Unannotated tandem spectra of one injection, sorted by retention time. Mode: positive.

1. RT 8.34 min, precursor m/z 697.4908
main peaks [above 10% of base peak] at m/z 697.4827 695.4504 695.5042 694.4465 309.2773 177.1128 339.3260 117.0876 695.9600.
other peaks [below 10%] at m/z 199.1331 150.1432 118.0887 375.1965 694.9517 111.0797 411.1448 694.5273 186.1222 573.4196 660.4177 693.9547 171.1357 239.1747 553.3684 589.4083 159.1204 189.1120 277.2946.

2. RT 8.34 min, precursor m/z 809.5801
main peaks [above 10% of base peak] at m/z 809.5745 184.0751 309.2812 807.5892.
other peaks [below 10%] at m/z 806.5031 808.0280 806.5571 805.5182 806.5993 807.5226 227.1273 807.4864 805.5980 177.1112 806.9973 807.0402 215.1333 805.9694 283.2628 419.2317 89.0603 127.0246 311.2930 339.3192 805.9076 393.3999 323.2467 325.2716.

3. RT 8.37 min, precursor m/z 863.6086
main peaks [above 10% of base peak] at m/z 863.6080.
other peaks [below 10%] at m/z 861.5947 860.5749 862.0411 861.9257 859.5751 861.0597 860.9984 860.0322 860.0829 429.3790 340.3311 309.2779 215.1241 861.4567 430.3791 275.1878 861.8278 635.4570 833.7788 453.2588 851.7866 311.2873 341.3250 861.2665 411.3730 807.6340 239.1624.

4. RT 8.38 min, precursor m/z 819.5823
main peaks [above 10% of base peak] at m/z 819.5824.
other peaks [below 10%] at m/z 184.0734 815.5447 816.5219 817.5710 816.0642 309.2805 815.5981 817.5195 817.0092 816.6074 259.2098 818.0320 199.1328 319.2273 740.9611 175.1313 117.0881 133.0821 283.2638 321.2510 815.6863 185.0771 237.1575 336.2812 803.4769 389.1884 341.3269.

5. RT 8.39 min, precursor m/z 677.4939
main peaks [above 10% of base peak] at m/z 677.4944.
other peaks [below 10%] at m/z 675.3965 311.2983 674.4340 675.4571 673.9359 309.2831 184.0696 674.4684 674.9464 675.5182 675.9731 200.1015 109.0596 420.2592 519.3444 133.1001 467.8011 658.7035 99.0881 114.0874 156.1396 177.1092 195.1216 307.2693 335.2639 392.2398 545.8572.

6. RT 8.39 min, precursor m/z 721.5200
main peaks [above 10% of base peak] at m/z 721.5214.
other peaks [below 10%] at m/z 719.5274 718.9843 718.4501 718.4880 719.4567 719.9926 719.6071 485.4026 323.0804 436.3359 717.9755 311.2987 89.0555 217.1954 255.2327 309.2826 567.3873 717.9581 339.3251 560.7333 716.5023 293.2104 131.0886 283.2632 331.1748 637.4210 124.9998.

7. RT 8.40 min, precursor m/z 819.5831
main peaks [above 10% of base peak] at m/z 819.5813 817.5365 816.5438 818.0282 815.5599.
other peaks [below 10%] at m/z 184.0713 817.0319 815.4969 309.2813 816.0413 815.7027 283.2621 815.9917 176.1486 817.4402 815.6451 645.3989 816.6330 323.2546 325.1791 739.4572 133.0844 817.8917 177.1164 803.8768 333.2045 814.9542 310.2876.

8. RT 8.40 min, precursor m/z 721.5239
main peaks [above 10% of base peak] at m/z 721.5231.
other peaks [below 10%] at m/z 719.4595 719.5465 719.4119 375.1979 718.4457 719.9869 243.1136 177.1182 718.4882 717.9510 702.9647 718.5547 184.0714 117.0898 311.2940 651.6173 277.2037 472.3275 718.7886 121.0648 317.1978 476.2140 701.5419 314.2442 331.1883 331.2497 459.3269.

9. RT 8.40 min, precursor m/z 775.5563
main peaks [above 10% of base peak] at m/z 775.5554 772.0200.
other peaks [below 10%] at m/z 773.5432 771.5176 117.0934 309.2794 772.5300 773.0218 773.4933 772.5090 340.3328 773.9918 463.2430 772.5867 215.1323 771.7063 186.1210 108.0813 244.1658 563.3907 771.6021 115.0749 594.5151 612.5086 311.2900 133.0855 233.1838 310.2842.

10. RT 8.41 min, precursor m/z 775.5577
main peaks [above 10% of base peak] at m/z 775.5566.
other peaks [below 10%] at m/z 772.5170 773.5405 772.0167 773.4809 771.5165 309.2797 774.0142 773.0032 233.1765 117.0896 311.2970 199.1341 273.1959 475.2527 411.3554 133.0847 310.2846 700.4390 612.5044 159.1230 302.2052 215.1449 756.4284 771.9397 87.0410 135.1243 137.1038.

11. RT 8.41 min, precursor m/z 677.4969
main peaks [above 10% of base peak] at m/z 677.4942.
other peaks [below 10%] at m/z 675.4755 675.4305 674.4293 184.0751 674.5176 674.9401 649.9617 133.0879 675.3735 199.0964 509.3861 489.3700 170.1117 332.2439 539.3519 144.0712 309.2878 450.2794 227.2064 291.2288 339.3116 131.0882 667.7452 261.0893 389.2378 399.2211 344.8999.

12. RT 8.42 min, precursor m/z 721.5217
main peaks [above 10% of base peak] at m/z 721.5226.
other peaks [below 10%] at m/z 719.5013 718.4774 309.2770 184.0654 133.0877 719.9861 718.9713 243.1211 339.3243 718.5392 81.0703 282.2828 717.5423 703.9767 621.7926 338.2364 719.4087 155.0668 514.3377 213.1305 298.1877 89.0565 311.2908 267.7871 177.1206 717.9536 323.2577.

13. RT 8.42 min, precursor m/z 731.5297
main peaks [above 10% of base peak] at m/z 731.5291.
other peaks [below 10%] at m/z 729.5210 729.4893 340.3281 729.9413 728.4576 311.2973 728.5371 283.2635 309.2802 728.1056 728.9641 339.3343 727.9544 729.0110 716.9648 339.2738 115.0756 293.2162 325.2618 658.3910 475.2520 279.2292 727.5151 728.5840 112.0423 419.2226 307.1887.

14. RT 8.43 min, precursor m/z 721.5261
main peaks [above 10% of base peak] at m/z 721.5241.
other peaks [below 10%] at m/z 339.3241 718.4646 311.2951 309.2775 719.4686 125.0920 635.4146 702.4793 719.9617 718.9419 155.0709 184.0722 171.0626 133.0874 719.7949 232.0943 415.2987 353.3437 361.2356 525.3735 271.1485 199.1077 291.2649 294.2175 694.3024 703.5721 717.9719.

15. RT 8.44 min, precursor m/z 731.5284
main peaks [above 10% of base peak] at m/z 731.5282.
other peaks [below 10%] at m/z 729.4544 729.4955 729.5311 728.4510 309.2860 727.4908 728.5159 728.5580 729.9578 124.9988 199.1355 283.2548 147.1149 131.0713 133.1034 716.4135 128.1081 183.1413 229.1481 175.1420 623.5411 728.9781 150.0968 239.1546 584.7905 167.0357 215.1242.

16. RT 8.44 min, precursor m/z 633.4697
main peaks [above 10% of base peak] at m/z 633.4680.
other peaks [below 10%] at m/z 631.4474 631.4069 631.4893 630.4225 309.2843 283.2635 505.3438 630.9103 311.2936 559.3516 173.0793 233.1591 381.1922 117.0847 165.0901 558.8605 176.7953 188.0956 547.3719 189.1216 285.1047 431.3415 227.1303 237.1475 145.0821 259.2296 264.1791.

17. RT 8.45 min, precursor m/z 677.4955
main peaks [above 10% of base peak] at m/z 677.4960.
other peaks [below 10%] at m/z 675.5062 675.4585 674.4864 309.2805 339.3248 171.0646 674.9414 283.2654 117.0898 287.1480 303.1432 218.0789 674.5451 251.1769 199.1353 505.3351 133.0879 264.2495 215.0973 659.4644 673.4450 135.0927 673.7483 673.9456 399.2375 525.3490 595.8524.

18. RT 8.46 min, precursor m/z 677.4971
main peaks [above 10% of base peak] at m/z 677.4962.
other peaks [below 10%] at m/z 675.4512 675.3989 674.4796 339.3289 675.9471 199.0939 674.4384 675.3554 309.2766 674.1036 283.1520 675.6201 674.9527 235.0999 655.6302 117.0921 133.0847 135.1170 151.0737 177.1095 214.1346 247.8271 371.1607 555.3891 87.0370 287.1956 424.3006.

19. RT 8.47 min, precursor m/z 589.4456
main peaks [above 10% of base peak] at m/z 589.4440.
other peaks [below 10%] at m/z 411.3523 587.4162 586.0467 427.3512 587.7017 137.1098 243.1195 503.3338 586.5035 246.9192 188.0661 587.3353 455.3539 490.3651 580.7308 243.1692 586.4391 411.4359 446.9815 135.0804 187.1540 323.1849 215.8185 245.9631 377.1466 455.9874 586.3983.

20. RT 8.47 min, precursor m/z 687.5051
main peaks [above 10% of base peak] at m/z 687.5017 685.5035.
other peaks [below 10%] at m/z 685.4648 685.5401 684.4659 684.4339 89.0585 684.5443 684.9258 685.3520 175.1125 235.1629 363.1849 685.7799 685.3006 185.1338 283.2658 396.3619 245.0569 403.2384 271.2379 379.2845 487.3401 534.3975 307.2690 683.7704 217.1890 649.3506.

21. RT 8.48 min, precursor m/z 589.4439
main peaks [above 10% of base peak] at m/z 589.4428.
other peaks [below 10%] at m/z 587.3990 586.0466 171.0655 558.0165 587.4487 586.9101 411.3728 463.2918 281.2875 587.0536 586.3967 585.8995 586.4861 423.3599 125.9918 199.1739 315.1985 442.3329 188.0630 166.1214 201.1590 205.1560 183.0928 202.0726 95.0848 272.2210 286.8077.

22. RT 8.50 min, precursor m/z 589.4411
main peaks [above 10% of base peak] at m/z 589.4419.
other peaks [below 10%] at m/z 587.3925 586.0435 587.4528 586.5087 322.8391 558.0420 395.3574 558.0129 203.0879 188.0946 587.3260 117.0582 87.0801 255.1283 503.3340 587.5453 463.2992 294.2402 305.7061 263.2350 311.3098 278.1712 412.3737 197.1563 429.2556 566.4408 586.3837.

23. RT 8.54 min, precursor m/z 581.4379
main peaks [above 10% of base peak] at m/z 581.4399.
other peaks [below 10%] at m/z 579.3843 367.3560 411.3604 578.4079 177.1625 275.1597 264.2603 319.0772 309.9481 480.1542 108.0845 523.3427 369.3685 450.9318 563.5173 327.2378 263.0830 89.0567 127.0338 488.3221 95.0455 295.1588 558.9094 561.4949 244.1684 261.2245 290.1129.

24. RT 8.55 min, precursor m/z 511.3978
main peaks [above 10% of base peak] at m/z 509.2151 160.1143 111.0774 391.7776 163.1101 239.1896 191.1281 95.0485 327.1317 165.0729 316.0617 236.2340 509.4467 221.1603 227.2011 275.2715 508.3518 133.1028 139.1094 266.2388 302.1465 455.3704 481.8116 509.8550 191.1795 379.1414 467.2989 472.4387.

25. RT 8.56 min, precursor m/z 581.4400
main peaks [above 10% of base peak] at m/z 581.4388 579.4376 260.2391 579.3730 250.2289 301.1981 562.5327.
other peaks [below 10%] at m/z 108.0842 249.1121 258.2273 312.3085 99.0701 133.0669 151.0780 189.1680 514.5981 578.3857 89.0610 209.1565 579.5045 85.1010 236.1708 272.9388 479.3903 83.0830 171.1458 455.9859 558.0156.

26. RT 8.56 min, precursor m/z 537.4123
main peaks [above 10% of base peak] at m/z 537.4133 283.2816 535.3911.
other peaks [below 10%] at m/z 282.2768 167.1201 535.2404 215.1530 535.3351 168.1149 279.1740 115.0522 534.3721 85.0985 490.3220 534.8400 329.2187 149.0336 409.3591 86.0589 217.0452 437.2296 195.1408 267.1722 505.4272 282.2472 283.1780 286.1365 498.3287.

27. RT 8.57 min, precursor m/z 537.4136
main peaks [above 10% of base peak] at m/z 537.4116 535.3918 282.2880 521.2779.
other peaks [below 10%] at m/z 366.1980 275.2750 375.1911 382.2316 534.3612 328.2518 175.1473 108.0816 535.3400 180.9793 151.0799 193.0400 228.0393 241.1761 252.1890 519.4910 133.0968 261.1768 331.1759 534.2402 535.3030 535.8774 89.0556 155.1037.

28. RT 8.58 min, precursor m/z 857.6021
main peaks [above 10% of base peak] at m/z 856.0629 855.6204 309.2785 855.5651 855.0464 853.5988 854.5660 854.0385 854.6118 215.1331 777.4844 312.2976 744.4824 199.1340 854.0883 321.2393 175.1339 624.4246 772.5052 293.2055 705.4462 768.4966 771.5126 191.1140 663.4510 855.7184 604.9898 465.3498.

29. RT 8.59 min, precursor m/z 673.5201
main peaks [above 10% of base peak] at m/z 673.5195 671.5003 671.4381 670.4276.
other peaks [below 10%] at m/z 671.9330 265.2544 416.2699 171.1052 249.1081 309.2721 87.0427 483.3502 670.5226 301.1818 264.1472 357.1911 261.2269 325.1984 505.3528 301.2261 307.2620 207.1407 213.0201 399.3816 450.3047 136.0867 243.1288 408.3523.

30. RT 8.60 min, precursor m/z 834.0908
main peaks [above 10% of base peak] at m/z 831.5426 832.5435 175.1331 830.5143 215.1452 244.1690 832.0310 309.2798 831.6216 214.1371 117.0909 157.1207 830.6339 831.0303 186.1249 233.1777 311.2961 215.1696 273.1871 652.5758 195.1420 753.5068 820.5264 830.0348 832.4773 832.1660 99.0764 321.2430.

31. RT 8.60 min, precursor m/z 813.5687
main peaks [above 10% of base peak] at m/z 813.5713 184.0730 812.0330 811.5190 810.5275 811.0319 809.5687 809.5200.
other peaks [below 10%] at m/z 283.2589 199.1728 810.0198 145.1079 503.3353 336.2314 241.2061 179.1392 117.0950 279.0740 275.1945 309.2764 185.1343 311.2921 809.4693 533.7030 258.1969 339.2145 472.2999 621.4570.

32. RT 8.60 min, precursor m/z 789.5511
main peaks [above 10% of base peak] at m/z 787.5355 184.0758 311.2963 787.4915 117.0936 786.5974 786.4988 785.4841 309.2820 785.5944 787.0339 788.0394 786.0296 787.9586 215.1217 787.3810 321.2436 363.3026 661.4533 786.9706 175.0969 133.0863 496.3335 282.1812 326.2482 742.5301 473.1461 185.0068.

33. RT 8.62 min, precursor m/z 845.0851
main peaks [above 10% of base peak] at m/z 845.0828 843.5753 842.5477 842.6127 841.5232.
other peaks [below 10%] at m/z 841.5948 842.0790 101.0938 259.1526 843.4275 841.6340 842.0336 759.4886 223.1683 184.0735 764.9652 319.1942 123.1146 842.9404 309.2760 705.4224 735.4743 311.2968 607.3660 325.2839 410.2851 841.0380 108.0868.

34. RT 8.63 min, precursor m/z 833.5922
main peaks [above 10% of base peak] at m/z 833.5856 117.0899 831.5338 830.5325 829.5645 233.1735 831.5706 309.2844 829.6311 830.0411 283.2594 175.1324 831.0318 244.1633 830.6157 830.6550 832.0637 115.0732 272.1791 311.3015 323.2637 713.4806 186.1241 215.1516 777.5535 336.2227 744.6978 830.7639.

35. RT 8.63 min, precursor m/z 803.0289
main peaks [above 10% of base peak] at m/z 803.0202 800.5363 799.5100 801.0428 309.2787 184.0728 799.5768 800.0284 800.9939 335.2162 211.1313 139.1208 321.2531 95.0861 797.0089 233.1769 801.3079 317.2167 769.5253 107.0916 131.0895 719.4603 281.2261 555.3531 544.4353 632.2858 723.4843 283.2633.

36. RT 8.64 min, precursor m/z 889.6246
main peaks [above 10% of base peak] at m/z 889.6282 887.5911.
other peaks [below 10%] at m/z 888.0606 886.5536 886.5997 228.2047 309.2805 887.0764 311.2981 89.0575 886.0492 886.6856 803.0176 227.1941 885.6547 551.3555 887.6819 691.4532 215.1266 741.4226 171.1210 116.0694 885.6175 807.5218 481.3457 802.0200 322.1530 233.1767.

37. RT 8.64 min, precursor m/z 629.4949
main peaks [above 10% of base peak] at m/z 629.4950 627.4785.
other peaks [below 10%] at m/z 627.4091 175.1351 626.4300 262.8456 376.2296 321.1692 411.3602 221.1233 177.1638 314.2825 446.7885 271.1119 311.2789 374.2478 627.5474 265.2278 617.3685 626.7258 195.1503 241.1249 384.0668 554.3633 117.0884 313.2747 89.0546 211.1074.

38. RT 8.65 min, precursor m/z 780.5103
main peaks [above 10% of base peak] at m/z 780.5082 777.0007 777.5563 778.9951 777.5159 778.5300 778.5841 309.2745 778.0083 409.2452 79.0527 487.3424 310.2898 469.3494 720.9922 724.8007 762.4883 383.1956 351.2251 380.2421 215.1345 421.1863 776.5359 271.1524 451.2861 218.1346 776.5876 723.4386.

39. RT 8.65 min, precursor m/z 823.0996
main peaks [above 10% of base peak] at m/z 819.6138 99.0785 117.0911 819.5284 821.5446 820.0072 291.2198 819.5717 309.2732 184.0708 83.0834 175.1364 233.1748 820.5944 115.0748 736.4741 819.1762 621.4183 224.1658 118.0909 749.0187 820.5104 821.4486 185.1169 311.2924 347.2561 821.0696 139.0858.

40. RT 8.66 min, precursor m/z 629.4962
main peaks [above 10% of base peak] at m/z 629.4962 627.4656.
other peaks [below 10%] at m/z 108.0838 627.9316 470.3712 627.3884 117.0901 626.4706 627.0589 575.5409 368.3275 171.1375 618.2235 121.0993 373.0211 603.4064 626.0569 618.9294 163.1055 192.1288 101.0582 403.2745 626.3994 627.2077 137.1050 447.2467 420.3663 620.3593.

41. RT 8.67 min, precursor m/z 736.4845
main peaks [above 10% of base peak] at m/z 736.4862 309.2773 734.4697 732.9885 733.9865 733.4505 733.4985 305.2551 733.5291 311.2968.
other peaks [below 10%] at m/z 708.7642 732.5519 511.3897 277.2146 643.9413 732.5956 295.2264 215.1506 279.1963 215.1235 261.2202 734.9737 699.4804 243.1623 719.5654 108.0921 249.1313 335.2290.

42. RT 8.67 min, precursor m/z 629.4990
main peaks [above 10% of base peak] at m/z 629.4939 627.4836 626.9140.
other peaks [below 10%] at m/z 627.9091 371.2408 411.3659 199.1479 626.3356 137.1050 83.0872 620.8203 626.7341 247.8318 277.1649 193.1199 447.2913 559.0153 627.3946 222.1497 538.4279 561.3465 99.0775 133.0865 419.3359 108.0873 217.0965 245.1673 372.2570.

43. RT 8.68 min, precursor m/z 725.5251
main peaks [above 10% of base peak] at m/z 723.4755 725.5160 722.9647 722.4863 723.9656 723.5405 311.2946 309.2835 295.8796 260.2320 137.1075 367.2491 685.4434 473.2962 722.1489 721.5574 179.1502 310.2848 353.3442.
other peaks [below 10%] at m/z 117.0896 721.5098 305.2528 553.4324 615.2347 682.4420 707.5425 426.1431 321.2354.

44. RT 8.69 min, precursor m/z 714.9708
main peaks [above 10% of base peak] at m/z 714.9727 713.4627 712.4705 711.4488 133.0859 712.5753 307.2582 309.2760 712.5380 264.2686 713.4164 711.9743 243.2146 711.5156 117.0894 246.1087 121.1063 389.2504 89.0535 294.2190 321.2442 487.3221 572.4050 599.4489 399.2662 410.2813.
other peaks [below 10%] at m/z 187.1269 574.8494.

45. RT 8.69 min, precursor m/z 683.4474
main peaks [above 10% of base peak] at m/z 681.4876 683.4495 680.4593 679.9457 679.9790 311.2951 680.9699 184.0741 344.7297 99.0814 175.1311 680.0919 679.5303 680.5448 171.1077 309.2877 312.2906 607.3994 317.1506 265.1887 664.4110 186.1261 362.0829 461.3235 655.9732 163.1206 233.1630 376.2960.

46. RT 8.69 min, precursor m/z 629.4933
main peaks [above 10% of base peak] at m/z 629.4929 627.4745 627.4268 627.3756.
other peaks [below 10%] at m/z 617.1330 311.3018 424.3653 299.1955 563.3464 445.3455 313.2704 386.1762 371.2729 414.7427 423.3309 263.1954 305.2075 446.7922 177.1366 209.1291 320.1956 377.1877 548.8170 197.2045 335.1994 513.2937 87.0362 173.1380.

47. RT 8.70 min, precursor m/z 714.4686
main peaks [above 10% of base peak] at m/z 714.4726 711.4555 309.2736 712.5413 712.4640 712.9633 711.5114 712.7835 711.9614 175.1317 89.0594 117.0891 323.9594 694.9736 710.9684 186.1372 688.0293 305.2444 505.3831 582.8568 515.3219 310.2765.
other peaks [below 10%] at m/z 277.2289 535.3646 703.7549 285.2815 577.4214.

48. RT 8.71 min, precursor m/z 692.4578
main peaks [above 10% of base peak] at m/z 692.4622 689.5130 690.4502 689.4432 177.1158 311.2903 688.9494 117.0880 689.1143 689.3729 663.7302 277.2163 320.8791 689.9500 185.1572 233.1780 307.2621 646.9284 690.5408 689.3234 137.1047 347.2148 441.3763 643.3714 690.9468 525.2919 371.2081 689.2078.

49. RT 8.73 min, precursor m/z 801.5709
main peaks [above 10% of base peak] at m/z 801.5715.
other peaks [below 10%] at m/z 184.0744 799.5865 117.0917 797.5085 799.5064 798.5753 797.5691 175.1342 798.5302 283.2654 799.0368 798.2151 307.2655 133.0879 798.0314 228.2019 800.0121 309.2749 797.9858 308.2592 790.4869 714.4691 159.1175 782.5534 798.8920 643.5809 272.1807.

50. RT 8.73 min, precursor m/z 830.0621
main peaks [above 10% of base peak] at m/z 830.0591 826.5553 309.2784 827.5813 827.6223 184.0707 826.0380 827.0674 826.5065 827.5392 311.2974 751.4759 307.2752 233.1762 215.1334 744.4908 133.0885 828.0223 175.1334 745.5348 117.0872 367.3873 283.2641 760.5078 789.8309 823.3114 826.1968 215.0892.

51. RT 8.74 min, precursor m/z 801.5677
main peaks [above 10% of base peak] at m/z 801.5714.
other peaks [below 10%] at m/z 798.5397 799.5477 227.2008 799.5925 283.2668 184.0753 797.5181 309.2909 799.4977 798.8871 799.0389 307.2674 744.7902 215.1466 367.2353 635.4863 715.9835 199.1138 323.2585 798.6318 310.2713 791.0188 194.1242 266.1729 493.3091 785.0220 797.6232.
